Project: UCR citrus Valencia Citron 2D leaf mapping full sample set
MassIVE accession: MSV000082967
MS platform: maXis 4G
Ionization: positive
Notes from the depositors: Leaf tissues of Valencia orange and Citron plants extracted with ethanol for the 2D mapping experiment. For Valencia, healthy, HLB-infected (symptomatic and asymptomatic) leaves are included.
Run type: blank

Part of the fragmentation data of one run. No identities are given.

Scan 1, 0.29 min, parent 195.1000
```
(195.0997, 100);
(171.9621, 16);
(170.9720, 8);
(152.9563, 7);
(167.0329, 7);
(167.9653, 7);
(173.9825, 7);
(177.0182, 6);
(149.0961, 6);
(172.9601, 4)
```

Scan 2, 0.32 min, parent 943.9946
```
(941.4973, 100);
(610.3650, 82);
(393.7564, 71);
(677.9044, 68);
(851.0584, 62);
(940.9623, 62);
(755.8640, 59);
(601.9329, 56);
(828.9617, 53);
(896.1266, 47);
(940.5157, 47);
(797.6964, 44);
(838.8024, 44);
(565.9714, 41);
(833.8489, 41);
(721.1489, 35);
(883.0430, 35);
(847.4695, 32)
```

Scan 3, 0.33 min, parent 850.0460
```
(807.9977, 100);
(808.9952, 31);
(543.9627, 11);
(656.9683, 10);
(563.9573, 10);
(808.0756, 9);
(675.9884, 8);
(453.9559, 8);
(655.9857, 8);
(808.7877, 7);
(625.0093, 7);
(245.9376, 7);
(246.9231, 7);
(274.9705, 6);
(741.3478, 6);
(257.9395, 6);
(207.9222, 6);
(245.0114, 6)
```

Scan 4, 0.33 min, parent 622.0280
```
(622.0280, 100);
(540.0120, 23);
(119.0147, 11);
(287.9559, 11);
(246.9241, 10);
(477.9751, 10);
(259.0166, 9);
(245.9182, 9);
(520.5728, 8);
(289.9495, 8);
(90.9771, 7);
(602.0299, 7);
(245.0417, 7);
(477.0134, 7);
(207.9126, 7);
(268.9344, 7);
(434.3517, 7);
(349.9821, 6)
```

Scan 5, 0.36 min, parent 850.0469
```
(807.9977, 100);
(809.0087, 22);
(265.0155, 11);
(319.9396, 10);
(583.9732, 7);
(135.9807, 7);
(451.9484, 7);
(283.9106, 6);
(299.9238, 5);
(515.9695, 5);
(563.9557, 5);
(693.9787, 5);
(705.6182, 5);
(808.1357, 5);
(477.0316, 5);
(543.9493, 5);
(675.9348, 5);
(678.3330, 5)
```

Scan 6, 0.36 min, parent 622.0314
```
(622.0258, 100);
(540.0063, 18);
(331.9503, 15);
(246.9218, 14);
(269.9159, 13);
(308.9417, 11);
(269.9412, 11);
(205.9569, 10);
(267.8961, 10);
(274.9364, 10);
(427.9728, 10);
(582.0312, 9);
(203.9897, 9);
(267.9433, 9);
(394.9516, 9);
(415.9798, 9);
(155.0184, 9);
(191.9580, 9)
```

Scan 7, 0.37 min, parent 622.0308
```
(622.0308, 100);
(331.9516, 22);
(540.0024, 21);
(250.9721, 13);
(341.3492, 13);
(477.2793, 13);
(497.7313, 13);
(247.0295, 12);
(476.0034, 12);
(185.9390, 11);
(251.9763, 11);
(475.9464, 11);
(270.0052, 11);
(345.8602, 10);
(125.9913, 10);
(190.9741, 10);
(327.9233, 9);
(490.7628, 9)
```

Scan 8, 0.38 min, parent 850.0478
```
(807.9957, 100);
(809.0117, 22);
(675.9659, 11);
(245.9312, 10);
(348.9700, 9);
(523.9589, 9);
(207.9469, 6);
(451.9644, 6);
(763.4267, 6);
(215.9697, 6);
(227.9327, 6);
(391.9344, 5);
(153.9854, 5);
(411.8957, 5);
(234.9582, 5);
(243.9461, 5);
(461.9051, 5);
(342.9533, 5)
```

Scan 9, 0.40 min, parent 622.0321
```
(622.0325, 100);
(247.9285, 14);
(494.0153, 13);
(311.9576, 12);
(477.9772, 12);
(212.9076, 10);
(488.3345, 10);
(227.9214, 9);
(374.0238, 9);
(351.9607, 8);
(393.9980, 8);
(244.9396, 8);
(251.0780, 8);
(185.9421, 8);
(309.8972, 8);
(415.9303, 8);
(196.9630, 7);
(215.9148, 7)
```

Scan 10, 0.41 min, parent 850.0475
```
(807.9976, 100);
(808.9980, 13);
(247.9413, 8);
(810.0057, 8);
(245.9336, 7);
(695.9779, 6);
(622.6943, 6);
(248.9155, 5);
(680.9813, 5);
(227.9271, 4);
(274.9813, 4);
(693.9955, 4);
(767.0538, 4);
(547.9041, 4);
(631.2017, 4);
(246.9181, 4);
(599.8229, 4);
(676.0374, 4)
```

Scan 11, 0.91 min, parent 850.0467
```
(807.9988, 100);
(809.0131, 18);
(808.9573, 15);
(441.9958, 13);
(568.6604, 11);
(236.9781, 10);
(850.0414, 10);
(611.2810, 10);
(248.9375, 9);
(172.0001, 9);
(675.9854, 7);
(679.6768, 7);
(246.9135, 7);
(480.7769, 7);
(266.9334, 7);
(707.3767, 6);
(175.9891, 6);
(655.9929, 6)
```

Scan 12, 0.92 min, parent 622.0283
```
(622.0292, 100);
(540.0291, 14);
(349.9624, 7);
(212.8975, 6);
(399.8951, 6);
(477.0005, 5);
(334.9235, 5);
(463.8792, 5);
(149.8960, 5);
(132.9884, 5);
(267.9306, 4);
(339.2206, 4);
(527.2018, 4);
(477.9709, 4);
(517.9861, 4);
(478.0281, 4);
(558.0067, 4);
(592.0874, 4)
```

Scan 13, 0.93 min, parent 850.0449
```
(807.9957, 100);
(850.0460, 17);
(675.9683, 12);
(321.9363, 9);
(359.9345, 8);
(808.9969, 8);
(675.2167, 7);
(431.9479, 7);
(245.9380, 7);
(366.9891, 7);
(183.9544, 6);
(288.8658, 6);
(522.7805, 6);
(181.9582, 6);
(168.0131, 6);
(182.9719, 6);
(441.9881, 6);
(199.9957, 5)
```

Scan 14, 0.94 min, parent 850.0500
```
(807.9981, 100);
(850.0493, 27);
(245.9375, 17);
(809.0124, 14);
(808.1176, 12);
(691.6703, 10);
(695.9385, 10);
(248.9148, 10);
(236.9578, 9);
(523.9187, 9);
(383.9512, 8);
(451.9506, 8);
(809.9828, 8);
(359.9438, 7);
(523.9469, 7);
(139.9860, 7);
(431.9609, 7);
(390.7114, 6)
```

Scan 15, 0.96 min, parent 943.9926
```
(943.9866, 100);
(675.8038, 18);
(738.9073, 15);
(332.3242, 12);
(922.0059, 10);
(425.8748, 10);
(941.4770, 10);
(400.8627, 9);
(654.5378, 8);
(760.8089, 6);
(599.8550, 6);
(404.9939, 5)
```

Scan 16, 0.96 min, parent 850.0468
```
(808.0056, 100);
(850.0439, 21);
(442.0025, 16);
(185.9447, 12);
(245.8671, 12);
(319.9243, 11);
(359.9475, 10);
(256.9743, 10);
(259.9503, 10);
(543.9788, 10);
(675.9807, 10);
(807.9166, 10);
(809.0033, 10);
(563.9628, 10);
(472.9465, 9);
(696.1045, 9);
(212.9136, 9);
(246.9171, 9)
```

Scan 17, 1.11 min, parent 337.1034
```
(337.1010, 100);
(308.9054, 14);
(296.0030, 11);
(149.0748, 9);
(252.9599, 9);
(246.9422, 8);
(218.8758, 8);
(269.8875, 8);
(331.2373, 8);
(196.8703, 7);
(158.0771, 7);
(213.0560, 4)
```

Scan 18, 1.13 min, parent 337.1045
```
(337.1075, 100);
(152.9962, 14);
(235.8639, 8);
(266.9201, 7);
(155.0307, 7);
(158.9254, 7);
(236.9842, 7);
(315.8849, 6);
(276.8875, 6);
(308.8914, 6);
(334.8852, 6);
(277.0920, 5);
(208.8290, 4);
(209.9039, 4);
(233.0683, 4)
```

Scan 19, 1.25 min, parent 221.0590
```
(221.0609, 100);
(186.0905, 45);
(185.0829, 21);
(214.9309, 6);
(169.0500, 5);
(108.0637, 5);
(204.9452, 4);
(218.9052, 4)
```

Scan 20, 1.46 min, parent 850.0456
```
(808.0009, 100);
(850.0365, 19);
(809.0142, 16);
(245.9371, 16);
(675.9801, 8);
(408.4170, 7);
(810.0109, 7);
(164.9595, 7);
(236.9593, 6);
(342.9034, 6);
(469.9035, 6);
(642.2360, 5);
(662.7891, 5);
(210.9197, 5);
(781.8802, 5);
(693.9849, 4);
(246.9209, 4);
(327.9911, 4)
```

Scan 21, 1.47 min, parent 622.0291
```
(622.0290, 100);
(475.9942, 12);
(538.5307, 10);
(482.3514, 9);
(430.4212, 9);
(212.9163, 7);
(309.8543, 7);
(540.0082, 7);
(267.9424, 6);
(506.8537, 6);
(331.9629, 6);
(386.4263, 6);
(596.6684, 6);
(558.0143, 6);
(209.9090, 6);
(246.9291, 6);
(247.0737, 6);
(494.0088, 6)
```

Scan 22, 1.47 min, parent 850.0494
```
(808.0010, 100);
(850.0494, 30);
(319.9309, 22);
(809.0024, 21);
(299.9174, 20);
(359.9374, 17);
(543.9482, 17);
(749.2267, 14);
(232.9179, 11);
(249.8978, 11);
(427.8868, 11);
(534.8831, 11);
(243.9398, 10);
(695.9873, 10);
(207.9109, 10);
(333.2189, 10);
(440.9508, 10);
(675.9703, 10)
```

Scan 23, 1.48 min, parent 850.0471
```
(808.0033, 100);
(809.0037, 18);
(850.0377, 14);
(246.9243, 11);
(675.9726, 10);
(490.9679, 8);
(734.4587, 8);
(469.9550, 7);
(134.0180, 6);
(248.9146, 6);
(599.8353, 6);
(637.7597, 6);
(243.9431, 6);
(488.3019, 6);
(133.9808, 5);
(636.7228, 5);
(471.9747, 5);
(320.9286, 5)
```

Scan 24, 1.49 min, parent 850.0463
```
(807.9979, 100);
(850.0408, 35);
(809.0010, 23);
(675.9796, 14);
(389.0033, 9);
(173.0016, 9);
(452.9391, 7);
(194.8986, 7);
(189.0756, 7);
(595.8942, 7);
(188.9598, 6);
(337.9503, 6);
(543.9684, 6);
(494.9539, 6);
(379.9935, 6);
(431.9308, 6);
(687.0836, 6);
(368.9765, 5)
```

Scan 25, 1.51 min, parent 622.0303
```
(622.0327, 100);
(540.0064, 22);
(347.8018, 14);
(433.7328, 14);
(264.1052, 14);
(393.9743, 12);
(455.8956, 12);
(191.9551, 11);
(290.9302, 11);
(374.0110, 11);
(274.9388, 11);
(437.9716, 10);
(195.9708, 10);
(265.9485, 9);
(301.1014, 9);
(188.9706, 8);
(285.9463, 8);
(210.9206, 7)
```

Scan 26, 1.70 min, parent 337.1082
```
(337.1043, 100);
(263.9201, 14);
(252.9501, 10);
(274.0767, 9);
(289.2111, 8);
(277.0421, 8);
(279.9221, 8);
(319.2532, 8);
(237.1075, 7);
(113.0663, 7);
(270.1158, 7);
(292.8693, 7);
(296.9409, 6);
(176.9746, 5);
(314.9397, 5);
(335.2140, 5);
(298.8596, 5);
(335.2481, 5)
```

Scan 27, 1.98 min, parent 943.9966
```
(943.9939, 100);
(783.4532, 16);
(777.3442, 15);
(799.3707, 14);
(713.7853, 13);
(405.4913, 11);
(841.8134, 11);
(392.3609, 10);
(432.9044, 10);
(434.7583, 10);
(545.9664, 10);
(552.6793, 10);
(430.7071, 9);
(672.6500, 8);
(869.7668, 8);
(705.8297, 7);
(850.8575, 7);
(843.8056, 6)
```

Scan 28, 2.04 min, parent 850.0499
```
(807.9958, 100);
(809.0082, 24);
(675.9976, 13);
(850.0616, 11);
(248.9220, 10);
(361.9507, 9);
(149.9485, 8);
(455.3062, 8);
(449.9684, 7);
(358.9322, 6);
(383.9435, 6);
(313.9309, 6);
(348.9795, 6);
(407.3416, 6);
(451.9455, 6);
(200.9348, 5);
(844.8776, 5);
(225.9239, 5)
```

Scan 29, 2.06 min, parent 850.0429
```
(808.0009, 100);
(850.0497, 24);
(808.9996, 14);
(451.9620, 13);
(289.9379, 11);
(328.9626, 9);
(185.9432, 8);
(187.9507, 8);
(526.3406, 8);
(673.3438, 8);
(340.7952, 8);
(550.8161, 7);
(175.9843, 7);
(566.9573, 7);
(628.9281, 6);
(800.9570, 6);
(429.7604, 6);
(545.9540, 6)
```

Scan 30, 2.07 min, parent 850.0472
```
(807.9885, 100);
(809.0251, 24);
(850.0499, 21);
(808.0436, 21);
(246.9222, 14);
(563.9637, 14);
(245.9337, 12);
(247.9290, 12);
(537.8271, 11);
(691.3337, 11);
(155.9779, 10);
(471.9709, 10);
(552.0437, 9);
(649.7624, 9);
(808.8801, 9);
(664.8325, 8);
(461.9887, 7);
(534.9636, 7)
```

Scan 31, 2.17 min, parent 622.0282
```
(622.0344, 100);
(274.9317, 11);
(435.9767, 10);
(306.9598, 10);
(316.8999, 10);
(311.9449, 9);
(393.9694, 9);
(232.9273, 7);
(244.9256, 7);
(339.9377, 6);
(232.9736, 6);
(329.9427, 6);
(477.9907, 6);
(372.9501, 5);
(380.9684, 5);
(558.8205, 5)
```

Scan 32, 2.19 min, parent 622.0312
```
(622.0327, 100);
(475.9883, 29);
(540.0669, 15);
(246.9798, 14);
(247.9649, 14);
(413.2560, 14);
(577.9927, 14);
(337.1048, 13);
(281.0339, 12);
(575.1934, 12);
(197.0447, 11);
(376.9988, 11);
(578.1634, 11);
(164.9564, 11);
(480.8040, 10);
(184.0513, 10);
(288.9297, 9);
(351.9621, 9)
```

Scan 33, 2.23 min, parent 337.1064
```
(337.1027, 100);
(206.0119, 14);
(131.9725, 11);
(156.0100, 11);
(272.1170, 10);
(90.9761, 10);
(317.3862, 10);
(272.8466, 9);
(278.9657, 9);
(296.9207, 9);
(329.8631, 9);
(159.9752, 9);
(228.1260, 9);
(316.9497, 9);
(202.9676, 8);
(275.0879, 8);
(322.1095, 8);
(331.8885, 8)
```

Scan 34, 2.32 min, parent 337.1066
```
(337.1035, 100);
(266.9078, 11);
(335.1604, 9);
(225.0257, 8);
(248.1443, 8);
(255.9737, 8);
(219.0511, 8);
(246.9008, 8);
(317.1061, 7);
(193.0876, 7);
(327.9383, 7);
(277.2920, 6);
(335.2210, 6);
(290.2023, 5);
(328.0409, 5);
(288.3101, 4);
(317.2404, 4);
(287.9775, 4)
```

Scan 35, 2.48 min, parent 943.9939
```
(943.9948, 100);
(730.6283, 15);
(443.0714, 12);
(681.9064, 9);
(922.0081, 9);
(941.4906, 9);
(923.0280, 8);
(934.7945, 8);
(341.9368, 8);
(603.8597, 8);
(296.9030, 7);
(759.8795, 7);
(571.1111, 6);
(789.9407, 6);
(772.0732, 6);
(941.2357, 5);
(822.9408, 5)
```

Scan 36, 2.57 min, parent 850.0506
```
(808.0010, 100);
(850.0473, 17);
(319.9398, 14);
(809.0062, 13);
(227.9277, 13);
(139.0056, 9);
(606.1354, 9);
(807.6866, 9);
(809.0779, 9);
(246.9227, 8);
(580.0037, 8);
(563.9926, 8);
(288.9138, 8);
(711.8466, 8);
(239.1221, 7);
(145.0263, 7);
(408.7820, 7);
(543.9596, 7)
```

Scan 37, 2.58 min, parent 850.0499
```
(807.9997, 100);
(850.0466, 20);
(809.0075, 15);
(359.9544, 14);
(317.9563, 13);
(810.1069, 12);
(223.9328, 12);
(315.0158, 11);
(185.9443, 7);
(227.9232, 7);
(273.9459, 7);
(316.9241, 7);
(638.5580, 7);
(635.9682, 7);
(654.8907, 7);
(737.8434, 7);
(675.9436, 7);
(695.9708, 7)
```

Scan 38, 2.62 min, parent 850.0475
```
(808.0061, 100);
(850.0449, 14);
(675.9800, 12);
(655.9771, 11);
(254.9714, 11);
(656.4135, 10);
(808.9886, 10);
(808.0850, 9);
(572.1851, 9);
(533.7248, 8);
(440.8935, 8);
(568.9646, 8);
(572.9240, 8);
(543.9664, 7);
(391.7860, 7);
(596.9016, 7);
(243.9440, 7);
(563.9857, 7)
```

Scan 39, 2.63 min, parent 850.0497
```
(807.9969, 100);
(850.0469, 50);
(809.0085, 21);
(246.9202, 18);
(809.0814, 10);
(297.9158, 9);
(561.9608, 9);
(778.6996, 9);
(248.9091, 8);
(564.7888, 8);
(182.0852, 8);
(222.9794, 8);
(258.9495, 7);
(498.9958, 7);
(757.0698, 7);
(263.9452, 7);
(592.9643, 7);
(359.9537, 7)
```

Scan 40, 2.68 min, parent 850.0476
```
(807.9981, 100);
(676.0023, 10);
(359.9388, 10);
(850.0524, 8);
(563.9849, 7);
(248.9164, 7);
(257.9839, 7);
(428.9387, 7);
(245.9404, 6);
(543.9573, 6);
(808.9916, 5);
(318.9383, 5);
(584.9511, 5);
(627.7476, 5);
(634.2114, 5);
(622.0751, 4);
(346.9665, 4);
(705.7240, 4)
```

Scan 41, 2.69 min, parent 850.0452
```
(807.9979, 100);
(850.0471, 26);
(317.9385, 20);
(245.9423, 16);
(387.6959, 16);
(808.9960, 16);
(584.0074, 13);
(164.9558, 13);
(315.9989, 12);
(248.9116, 10);
(810.0124, 10);
(563.9490, 10);
(563.9763, 9);
(695.9852, 9);
(789.8899, 8);
(808.4922, 8);
(340.9232, 8);
(401.9600, 8)
```

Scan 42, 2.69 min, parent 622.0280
```
(622.0246, 100);
(548.8984, 18);
(266.8884, 13);
(478.9843, 11);
(620.2995, 11);
(411.9725, 11);
(519.7376, 10);
(540.0041, 10);
(193.0634, 8);
(271.9293, 8);
(330.9680, 8);
(357.8968, 8);
(562.8555, 8);
(294.8689, 8);
(324.9385, 8);
(475.9831, 8);
(542.2646, 8);
(172.9336, 7)
```

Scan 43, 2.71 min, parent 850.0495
```
(807.9942, 100);
(850.0375, 47);
(675.9923, 20);
(809.0003, 19);
(710.2111, 15);
(328.9692, 12);
(247.9301, 12);
(810.0407, 11);
(452.9475, 11);
(666.1810, 10);
(236.9621, 10);
(694.8007, 9);
(655.9865, 8);
(809.0496, 8);
(436.9352, 7);
(563.9847, 7);
(649.3448, 7);
(227.9566, 7)
```

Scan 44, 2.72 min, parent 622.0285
```
(622.0240, 100);
(274.8163, 8);
(529.4686, 7);
(475.9910, 7);
(309.9492, 7);
(217.8425, 7);
(578.9832, 6);
(267.9231, 6);
(363.9499, 6);
(203.9539, 6);
(399.0976, 6);
(613.3144, 5);
(210.9091, 5);
(411.2419, 5);
(413.9833, 5);
(603.9617, 5);
(274.9328, 5);
(315.8980, 5)
```

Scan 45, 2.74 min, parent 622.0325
```
(391.9814, 100);
(538.5526, 95);
(270.1555, 85);
(287.9428, 83);
(459.5030, 73);
(308.9580, 68);
(331.9577, 61);
(393.9535, 61);
(612.1250, 59);
(169.9980, 56);
(246.9215, 56);
(334.9496, 56);
(555.3211, 56);
(215.0755, 54);
(379.7893, 54);
(475.9776, 54);
(603.1943, 54);
(603.6816, 54)
```

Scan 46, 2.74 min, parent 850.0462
```
(808.0034, 100);
(809.0119, 14);
(850.0488, 13);
(299.9222, 10);
(585.9560, 10);
(165.9397, 10);
(391.9121, 9);
(543.9713, 9);
(434.7629, 9);
(246.9002, 8);
(524.0396, 8);
(809.0698, 8);
(369.0062, 7);
(693.9911, 7);
(267.9998, 7);
(479.8542, 7);
(236.9516, 6);
(787.9785, 6)
```

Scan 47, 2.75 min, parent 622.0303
```
(622.0303, 100);
(247.9334, 18);
(227.9215, 16);
(301.9695, 14);
(290.0003, 12);
(308.9334, 10);
(413.9723, 9);
(245.9619, 9);
(539.9985, 9);
(270.9819, 8);
(294.0134, 8);
(349.9638, 8);
(402.7797, 8);
(494.0051, 8);
(272.9348, 7);
(212.9156, 7);
(455.9910, 6);
(265.9267, 5)
```

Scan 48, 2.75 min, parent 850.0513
```
(808.0070, 100);
(809.0038, 30);
(245.9462, 21);
(319.9409, 19);
(469.8931, 13);
(256.9744, 13);
(453.0011, 13);
(635.9658, 12);
(568.9576, 12);
(225.0069, 10);
(675.9950, 10);
(183.9408, 10);
(563.9852, 9);
(634.8551, 9);
(774.9650, 9);
(543.9806, 9);
(718.8123, 9);
(593.2695, 8)
```

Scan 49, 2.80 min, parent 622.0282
```
(622.0295, 100);
(477.9846, 11);
(287.9466, 9);
(312.9066, 9);
(269.9382, 9);
(587.0913, 9);
(216.8653, 8);
(540.0210, 8);
(289.0678, 7);
(480.7787, 7);
(245.9351, 7);
(288.8428, 7);
(540.2601, 6);
(409.3602, 6);
(551.8304, 6);
(307.9511, 5);
(608.0654, 5);
(124.9901, 5)
```

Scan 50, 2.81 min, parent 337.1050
```
(337.1061, 100);
(121.9674, 12);
(196.9079, 11);
(208.9650, 11);
(259.9701, 10);
(233.0611, 9);
(294.8273, 9);
(242.0575, 8);
(159.9755, 7);
(171.0313, 7);
(177.0238, 7);
(267.9463, 7);
(292.9154, 7);
(264.0623, 6);
(139.8876, 6);
(295.0656, 5);
(271.9253, 5);
(253.0092, 5)
```

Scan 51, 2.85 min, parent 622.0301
```
(622.0262, 100);
(359.8011, 13);
(285.9446, 13);
(98.9760, 11);
(359.0327, 11);
(470.8665, 11);
(546.8447, 11);
(493.8246, 10);
(269.9976, 10);
(288.9345, 10);
(373.7900, 9);
(455.9893, 9);
(499.8266, 9);
(287.9473, 9);
(496.0055, 9);
(247.9301, 8);
(393.9519, 8);
(404.9927, 8)
```

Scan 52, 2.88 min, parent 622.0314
```
(622.0258, 100);
(226.9743, 17);
(387.0545, 15);
(413.8023, 12);
(430.8623, 12);
(539.9982, 11);
(247.9294, 10);
(495.0238, 10);
(250.9738, 10);
(337.0942, 10);
(422.8167, 9);
(256.8879, 9);
(457.9752, 9);
(271.0970, 8);
(276.9998, 8);
(340.9570, 8);
(544.8199, 8);
(291.9386, 7)
```

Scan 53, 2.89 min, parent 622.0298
```
(622.0227, 100);
(344.8612, 18);
(463.8501, 16);
(221.9785, 15);
(366.9249, 15);
(244.9234, 13);
(250.9097, 13);
(415.7520, 13);
(515.8014, 13);
(539.1215, 13);
(540.0145, 13);
(218.8534, 11);
(392.8255, 10);
(247.9953, 9);
(267.9408, 9);
(268.9167, 9);
(449.1024, 9);
(567.5352, 9)
```

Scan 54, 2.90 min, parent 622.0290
```
(622.0258, 100);
(602.4672, 12);
(471.5253, 9);
(247.9378, 8);
(365.9749, 8);
(519.1819, 8);
(540.0055, 8);
(389.9078, 7);
(478.0096, 7);
(386.9939, 7);
(563.1741, 7);
(119.0017, 6);
(203.9649, 6);
(369.9283, 6);
(262.8712, 5);
(476.0104, 5);
(513.8531, 5);
(558.0128, 5)
```

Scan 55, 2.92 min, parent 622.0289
```
(622.0262, 100);
(287.9489, 17);
(541.3145, 9);
(512.3188, 8);
(540.0106, 8);
(558.0233, 8);
(123.0789, 8);
(246.9146, 8);
(533.8615, 7);
(406.9239, 7);
(562.8371, 7);
(609.5460, 7);
(285.0766, 6);
(331.9583, 6);
(613.9268, 6);
(232.9240, 6);
(394.9340, 6);
(516.2878, 6)
```

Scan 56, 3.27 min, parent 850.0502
```
(808.0031, 100);
(809.9984, 19);
(850.0394, 17);
(129.9442, 16);
(809.0128, 16);
(225.0060, 14);
(675.9747, 14);
(266.9337, 13);
(328.0411, 13);
(808.0988, 13);
(807.8989, 13);
(456.9178, 12);
(656.6978, 11);
(317.9352, 10);
(583.9756, 10);
(255.9754, 10);
(389.0035, 10);
(752.7039, 10)
```

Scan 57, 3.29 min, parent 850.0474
```
(808.0059, 100);
(675.9752, 17);
(476.0057, 13);
(177.0513, 9);
(496.8716, 8);
(676.9825, 8);
(850.0476, 8);
(814.5650, 7);
(710.8967, 7);
(746.9322, 7);
(678.9487, 7);
(475.1400, 6);
(245.9081, 6);
(655.9948, 6);
(248.9146, 5);
(292.8453, 5);
(563.9657, 5);
(535.7604, 5)
```

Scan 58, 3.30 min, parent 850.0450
```
(808.0001, 100);
(850.0545, 26);
(808.9997, 22);
(563.9601, 15);
(751.6006, 14);
(181.0186, 13);
(536.1738, 12);
(335.9565, 12);
(808.9339, 12);
(287.9536, 12);
(181.0748, 11);
(789.8018, 11);
(433.9147, 10);
(258.8880, 10);
(319.9315, 10);
(460.9832, 10);
(550.8334, 10);
(469.9200, 10)
```

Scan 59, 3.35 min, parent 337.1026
```
(337.1047, 100);
(288.9713, 8);
(237.9115, 8);
(335.2269, 8);
(334.0274, 7);
(258.8604, 7);
(289.1095, 7);
(279.9857, 6);
(266.1508, 6);
(271.0498, 5);
(311.0695, 5);
(322.9582, 5);
(210.9996, 5);
(317.0883, 5);
(193.0907, 3);
(270.0672, 3)
```

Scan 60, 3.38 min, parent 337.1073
```
(337.1022, 100);
(304.7130, 17);
(283.1200, 16);
(261.9806, 15);
(333.2027, 14);
(254.0572, 13);
(237.0746, 12);
(291.9414, 11);
(335.2334, 11);
(277.0696, 10);
(288.9391, 10);
(259.9473, 9);
(312.9344, 9);
(240.8492, 9);
(255.9522, 9);
(323.9752, 9);
(105.0283, 8);
(254.0183, 8)
```

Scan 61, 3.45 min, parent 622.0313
```
(622.0299, 100);
(540.0160, 19);
(356.9485, 13);
(244.9308, 12);
(269.9460, 12);
(267.9437, 10);
(287.9644, 10);
(290.9347, 9);
(309.9693, 9);
(581.0656, 9);
(235.0508, 9);
(248.9795, 9);
(268.0446, 9);
(248.9148, 9);
(271.9318, 9);
(276.9456, 8);
(424.7917, 8);
(312.9352, 8)
```

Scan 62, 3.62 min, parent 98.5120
```
(87.0046, 100);
(96.0096, 31);
(98.5121, 20);
(88.2712, 9);
(88.7203, 6)
```

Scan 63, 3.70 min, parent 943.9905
```
(943.9867, 100);
(680.3264, 15);
(575.3030, 14);
(609.5301, 14);
(287.1981, 11);
(386.8304, 11);
(598.9399, 10);
(705.5441, 10);
(598.3377, 9);
(921.9773, 8);
(356.8941, 8);
(857.2051, 7);
(569.0461, 7);
(882.8673, 7);
(511.9983, 6);
(637.7861, 6);
(402.8621, 5);
(627.8313, 5)
```

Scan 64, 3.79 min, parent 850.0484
```
(808.0058, 100);
(850.0461, 30);
(359.9476, 18);
(676.0007, 14);
(451.9454, 13);
(227.9244, 12);
(808.9775, 12);
(576.8615, 11);
(809.0448, 10);
(261.1404, 9);
(431.9662, 9);
(807.8930, 9);
(817.4050, 9);
(246.9184, 8);
(236.9589, 8);
(543.8933, 8);
(563.9553, 8);
(659.8651, 8)
```

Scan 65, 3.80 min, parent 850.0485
```
(808.0027, 100);
(850.0567, 21);
(809.0096, 19);
(679.4314, 12);
(265.0047, 8);
(694.0101, 7);
(90.9746, 7);
(172.9874, 6);
(475.0467, 6);
(583.9849, 6);
(646.8126, 6);
(671.4143, 6);
(809.1143, 6);
(271.9290, 5);
(807.4286, 5);
(807.8159, 5);
(210.9109, 5);
(257.9489, 5)
```

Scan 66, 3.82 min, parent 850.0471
```
(808.0022, 100);
(808.9992, 20);
(583.9686, 13);
(597.0449, 11);
(693.9975, 11);
(810.0522, 10);
(543.9489, 9);
(694.9908, 9);
(298.9364, 9);
(643.0068, 9);
(653.7308, 9);
(745.3267, 8);
(95.0097, 8);
(246.9270, 8);
(249.0991, 8);
(635.9329, 8);
(745.2084, 8);
(807.9048, 8)
```

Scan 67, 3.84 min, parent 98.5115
```
(87.0036, 100);
(87.0326, 18);
(96.0090, 17);
(88.0290, 16)
```

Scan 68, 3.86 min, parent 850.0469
```
(808.0004, 100);
(245.9326, 22);
(675.9800, 20);
(212.9083, 20);
(256.9609, 17);
(175.0000, 14);
(297.9067, 14);
(809.0049, 13);
(223.9403, 12);
(402.0898, 12);
(249.1580, 11);
(782.8937, 10);
(227.9358, 10);
(247.9458, 10);
(248.9218, 9);
(421.9839, 9);
(808.1078, 9);
(809.0871, 9)
```

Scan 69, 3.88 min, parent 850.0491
```
(807.9927, 100);
(809.0112, 29);
(245.9393, 20);
(675.9839, 19);
(850.0427, 17);
(246.9309, 13);
(119.0829, 12);
(363.0108, 12);
(373.3344, 11);
(756.7181, 11);
(478.7119, 10);
(557.6460, 10);
(807.8820, 10);
(188.9465, 10);
(429.9558, 10);
(306.9194, 9);
(320.8304, 9);
(403.9639, 9)
```

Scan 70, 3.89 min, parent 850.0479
```
(807.9999, 100);
(850.0590, 18);
(808.9982, 14);
(319.9319, 14);
(430.4531, 7);
(348.9643, 6);
(342.9595, 6);
(413.1799, 6);
(376.9438, 5);
(441.9860, 5);
(677.8587, 5);
(790.0130, 5);
(652.6217, 5);
(655.9854, 5);
(232.9236, 5);
(124.0869, 5);
(125.9910, 5);
(269.1010, 5)
```

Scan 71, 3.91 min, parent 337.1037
```
(337.1045, 100);
(319.0479, 12);
(297.0157, 11);
(166.9411, 9);
(313.6822, 9);
(105.0348, 8);
(333.3799, 8);
(220.9543, 8);
(323.7533, 8);
(211.9997, 8);
(126.0162, 8);
(248.0712, 8);
(228.2503, 7);
(304.0335, 7);
(196.9797, 7);
(199.0425, 7);
(320.1504, 7);
(293.0565, 6)
```

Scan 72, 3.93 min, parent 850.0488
```
(807.9969, 100);
(850.0573, 22);
(809.0026, 16);
(391.9291, 10);
(320.9033, 8);
(338.0341, 8);
(806.9921, 8);
(370.9294, 7);
(740.2792, 7);
(240.9792, 7);
(542.9174, 6);
(644.9136, 6);
(132.9891, 6);
(319.9260, 6);
(653.0560, 6);
(230.9806, 6);
(258.9653, 6);
(457.9542, 6)
```

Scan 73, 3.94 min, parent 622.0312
```
(622.0316, 100);
(540.0054, 11);
(476.0060, 10);
(587.5100, 9);
(504.9226, 8);
(245.9361, 8);
(410.9088, 7);
(165.0189, 7);
(573.5120, 7);
(587.3260, 7);
(562.0278, 6);
(479.9582, 6);
(551.3905, 6);
(269.9347, 6);
(322.9481, 6);
(351.9727, 6);
(551.4269, 6);
(241.9483, 6)
```

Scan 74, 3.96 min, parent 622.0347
```
(622.0276, 100);
(475.9822, 17);
(477.9900, 12);
(386.2675, 11);
(338.1107, 10);
(272.9349, 10);
(247.9221, 9);
(269.9485, 8);
(289.9432, 8);
(305.9582, 8);
(478.8415, 8);
(483.1925, 8);
(570.7520, 8);
(192.8667, 8);
(349.9622, 8);
(351.9604, 8);
(493.9933, 8);
(508.8958, 8)
```
